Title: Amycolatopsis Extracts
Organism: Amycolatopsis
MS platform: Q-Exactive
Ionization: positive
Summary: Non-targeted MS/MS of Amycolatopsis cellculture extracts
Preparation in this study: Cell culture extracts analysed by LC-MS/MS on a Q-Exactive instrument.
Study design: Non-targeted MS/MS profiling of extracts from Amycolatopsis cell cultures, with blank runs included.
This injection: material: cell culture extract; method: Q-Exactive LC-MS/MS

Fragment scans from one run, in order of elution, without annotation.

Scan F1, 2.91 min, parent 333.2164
strong (>30%): 253.123 333.215
medium (5-30%): 126.092 157.065 270.150
weak (<5%): 164.069 209.096 211.112 225.128 235.113

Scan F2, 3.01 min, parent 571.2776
strong (>30%): 291.110 292.113 296.125 298.141
medium (5-30%): 302.105
weak (<5%): 292.188 303.106

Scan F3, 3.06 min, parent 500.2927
strong (>30%): 184.100 227.155
medium (5-30%): 185.107

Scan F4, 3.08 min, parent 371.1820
strong (>30%): 171.065 371.182
medium (5-30%): 142.026 153.055 154.062 169.050 217.017
weak (<5%): 85.028 91.057 97.065 110.036 111.044 125.060 129.054 138.031 139.039 156.041

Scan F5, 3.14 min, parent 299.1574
strong (>30%): 238.141 299.157
medium (5-30%): 141.070 178.121 253.165
weak (<5%): 186.149 196.095 210.111 252.158 285.154

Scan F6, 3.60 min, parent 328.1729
strong (>30%): 207.066 224.115 240.232
medium (5-30%): 109.101 127.112 128.115 151.112 155.107 156.110 171.081 172.084 184.170 212.115 223.112 242.126 282.243 292.178 310.190
weak (<5%): 81.070 99.080 230.126 259.086 275.201 277.098 286.238 292.227 293.209 310.237

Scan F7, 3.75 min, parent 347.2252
strong (>30%): 85.065 159.081 257.128
medium (5-30%): 103.075 171.081 197.096 211.112 227.143 229.134
weak (<5%): 81.070 85.040 93.070 107.086 135.117 161.072 171.137 225.128 275.138

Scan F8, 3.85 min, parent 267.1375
strong (>30%): 171.081 225.128 239.143 267.135
medium (5-30%): 78.067 81.070 95.086 98.984 133.102 143.086 145.065 155.085 157.065 181.102 183.079 183.093 183.117 197.096 197.133 211.112 211.148 220.908 221.133 223.111 224.131 249.127 249.149
weak (<5%): 159.080

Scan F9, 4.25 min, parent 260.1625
strong (>30%): 260.162
medium (5-30%): 123.080 151.075 219.136
weak (<5%): 113.060 133.065 169.086 172.952 179.116 187.096 195.969 225.149

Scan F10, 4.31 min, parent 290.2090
strong (>30%): 290.209
weak (<5%): 87.111 89.862 135.117 185.050

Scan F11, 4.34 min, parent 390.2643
strong (>30%): 182.084 390.264
medium (5-30%): 209.108 327.194
weak (<5%): 181.076 183.081 191.967 201.092 202.045 213.049 224.132 227.106 255.095 300.946 309.184 313.181 378.436

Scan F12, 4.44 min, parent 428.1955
strong (>30%): 200.093 212.093 290.161 428.193
medium (5-30%): 139.040 214.110 226.110 243.084 244.120 302.159 352.141
weak (<5%): 171.081 197.094 211.112 276.144 382.151

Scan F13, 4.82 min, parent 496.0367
strong (>30%): 335.962 496.036
medium (5-30%): 183.063
weak (<5%): 81.971 101.060 179.982 293.270 380.679

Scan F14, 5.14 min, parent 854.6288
strong (>30%): 302.151
medium (5-30%): 204.175 854.629
weak (<5%): 222.186

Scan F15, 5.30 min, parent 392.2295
strong (>30%): 226.109
medium (5-30%): 256.119 302.161 316.177
weak (<5%): 236.162 242.140 250.178

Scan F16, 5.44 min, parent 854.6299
strong (>30%): 302.151
medium (5-30%): 204.175 222.186 854.627

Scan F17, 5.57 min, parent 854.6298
strong (>30%): 204.175 302.151
medium (5-30%): 222.185 854.627

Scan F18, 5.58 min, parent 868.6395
strong (>30%): 302.151
medium (5-30%): 204.175 868.644
weak (<5%): 178.159 222.186

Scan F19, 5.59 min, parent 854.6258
strong (>30%): 204.175 302.151
medium (5-30%): 222.186 854.627
weak (<5%): 178.159

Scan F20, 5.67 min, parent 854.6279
strong (>30%): 204.175 302.151
medium (5-30%): 222.186 854.627

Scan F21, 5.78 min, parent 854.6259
strong (>30%): 204.175 302.151
medium (5-30%): 222.185 854.627

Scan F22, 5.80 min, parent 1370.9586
strong (>30%): 439.203 495.266 496.269 551.328 552.332 607.391 608.395 663.454 664.457
medium (5-30%): 383.141 384.144 440.207 708.513 709.515
weak (<5%): 327.077

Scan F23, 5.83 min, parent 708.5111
strong (>30%): 439.203 495.266 551.329 607.391 663.454
medium (5-30%): 327.078 383.141
weak (<5%): 567.498

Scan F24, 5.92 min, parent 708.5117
strong (>30%): 439.203 495.266 551.328 607.391 663.454
medium (5-30%): 327.078 383.141
weak (<5%): 567.498

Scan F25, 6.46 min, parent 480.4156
strong (>30%): 98.984
medium (5-30%): 85.101 86.105 435.364 439.301 447.349
weak (<5%): 108.074 407.337

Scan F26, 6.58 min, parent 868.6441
strong (>30%): 302.151
medium (5-30%): 204.175 868.641
weak (<5%): 178.159 222.185

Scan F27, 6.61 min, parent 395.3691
strong (>30%): 83.061
medium (5-30%): 125.071
weak (<5%): 81.070 95.086 109.101 143.082

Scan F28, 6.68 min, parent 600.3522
strong (>30%): 105.001 132.995 189.058 263.131
medium (5-30%): 86.990 99.008 130.939 151.006 207.069 285.000 359.074 447.349
weak (<5%): 89.023 114.961 155.070 412.366 448.352

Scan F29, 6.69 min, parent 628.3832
strong (>30%): 105.001 132.995 189.058 263.131
medium (5-30%): 86.990 99.008 130.939 151.006 285.001 359.074 447.348
weak (<5%): 89.024 155.071 207.069

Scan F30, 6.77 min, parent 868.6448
strong (>30%): 302.151
medium (5-30%): 204.175 868.644
weak (<5%): 178.159 222.186

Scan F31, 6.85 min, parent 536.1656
strong (>30%): 299.061
medium (5-30%): 91.057 149.045 167.056 239.095 281.051 283.030 344.977 359.029 415.037 503.108
weak (<5%): 221.085 223.064 225.043

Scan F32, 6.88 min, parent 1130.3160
strong (>30%): 91.057 149.045 167.056 225.043 239.095 285.008 299.061 355.070 356.071 359.029
medium (5-30%): 221.084 226.044 240.096 241.091 281.050 300.061 301.058 342.998 344.979 357.068 360.030 361.027 415.038 418.998 429.087 430.090 431.086 447.349

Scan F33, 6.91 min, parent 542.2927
strong (>30%): 116.053 156.139 172.116 222.098
medium (5-30%): 318.227
weak (<5%): 137.991 193.123 290.162 300.215 364.669 497.379 532.654

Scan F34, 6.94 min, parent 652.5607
strong (>30%): 245.154 263.164 291.159 309.169
medium (5-30%): 89.060 133.086 137.096 165.091 189.091 193.086 207.102 225.112 235.097 253.107 273.149 365.233
weak (<5%): 123.080 151.097 151.148 161.096 179.107 211.097 245.209 311.294 411.295 447.348 523.421 561.451

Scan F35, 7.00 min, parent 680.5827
strong (>30%): 245.154 263.164 291.159 439.202 495.267 551.327 607.392
medium (5-30%): 189.091 207.102 235.097 273.148 309.169 327.079 365.234 383.141 663.452
weak (<5%): 89.024 89.060 101.071 117.029 117.092 134.912 217.087 447.349 502.054 506.120 568.184 680.578

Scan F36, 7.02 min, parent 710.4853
strong (>30%): 88.022 116.053 148.025 207.102
medium (5-30%): 150.041 235.097 505.387 710.478
weak (<5%): 440.192

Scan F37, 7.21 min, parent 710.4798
strong (>30%): 88.022 116.053 148.025 207.102
medium (5-30%): 89.060 133.086 150.041 195.123 235.097 307.264 343.242 710.482
weak (<5%): 95.086 440.194 505.387

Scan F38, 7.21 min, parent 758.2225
strong (>30%): 91.057 167.056 299.061 359.029
medium (5-30%): 149.045 221.085 225.043 239.095 281.051 285.010 344.977 355.070 415.037 429.089 503.106
weak (<5%): 227.023 283.031 341.019 342.997 373.080 447.346

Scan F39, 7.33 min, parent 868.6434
strong (>30%): 302.151
medium (5-30%): 204.175 868.641
weak (<5%): 178.159 222.186

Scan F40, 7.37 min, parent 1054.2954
strong (>30%): 91.058 167.055 225.044 239.095 285.010 299.061 355.071 359.029
medium (5-30%): 149.045 221.084 281.050 344.976 373.082 401.194 415.035 418.999 429.089 886.421 1016.644
weak (<5%): 79.087 80.037 181.062 341.022

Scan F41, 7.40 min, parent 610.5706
strong (>30%): 283.263
medium (5-30%): 255.231 281.295 282.279 309.327 310.310 311.294 565.566 610.578
weak (<5%): 81.070 95.086 327.337 355.070

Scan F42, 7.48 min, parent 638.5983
strong (>30%): 283.263 311.294 519.477
medium (5-30%): 165.127 249.185 277.180 463.415 529.460 547.472
weak (<5%): 81.070 83.085 85.101 95.085 109.101 123.117 133.064 133.101 147.117 155.070 175.112 193.122 207.174 221.117 310.309

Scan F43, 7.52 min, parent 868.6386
strong (>30%): 302.151
medium (5-30%): 204.175 868.647
weak (<5%): 178.159 222.184

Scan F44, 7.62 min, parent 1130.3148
strong (>30%): 91.057 167.056 225.043 239.095 285.009 299.061 300.061 355.070 359.029
medium (5-30%): 149.045 168.055 221.084 226.044 227.040 240.095 241.092 281.051 286.011 287.007 301.059 344.976 356.073 357.067 360.029 361.025 429.089 430.089 431.089

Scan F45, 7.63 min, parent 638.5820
strong (>30%): 283.263 311.294 519.477
medium (5-30%): 165.127 249.185 277.180 463.415 529.461 547.472
weak (<5%): 81.070 85.101 95.085 109.101 121.101 123.117 133.101 147.116 155.070 175.112 193.122 211.132 221.117 310.311 447.347

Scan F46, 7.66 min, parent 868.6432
strong (>30%): 302.151
medium (5-30%): 204.175 868.642
weak (<5%): 178.159 222.186

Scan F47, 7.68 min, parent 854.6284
strong (>30%): 204.175 302.151
medium (5-30%): 222.185 854.627
weak (<5%): 178.159

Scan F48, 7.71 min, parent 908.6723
strong (>30%): 356.199
medium (5-30%): 258.221 276.231 908.674
weak (<5%): 206.191 207.194 232.206

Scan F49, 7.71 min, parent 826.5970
strong (>30%): 162.128 260.104
medium (5-30%): 180.138 826.597
weak (<5%): 136.112 304.167

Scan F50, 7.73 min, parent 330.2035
strong (>30%): 124.087 165.114 207.124
medium (5-30%): 83.061 148.087 166.098 230.140
weak (<5%): 125.071 330.204

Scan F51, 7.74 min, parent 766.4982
strong (>30%): 273.977 766.496
medium (5-30%): 124.938 167.980 217.953 226.022 271.982 303.189 317.206 512.207 526.222
weak (<5%): 81.070 101.007 211.231 215.957 719.331

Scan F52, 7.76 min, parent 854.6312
strong (>30%): 204.175 302.151
medium (5-30%): 222.185 854.622
weak (<5%): 178.158 581.508

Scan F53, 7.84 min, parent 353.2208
strong (>30%): 230.140
medium (5-30%): 124.087 148.087
weak (<5%): 83.061

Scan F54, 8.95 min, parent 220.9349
strong (>30%): 90.977
medium (5-30%): 111.080 137.096 161.096 165.092 174.985 175.148 193.159
weak (<5%): 83.086 109.101 114.950 119.832 121.065 153.091 158.023
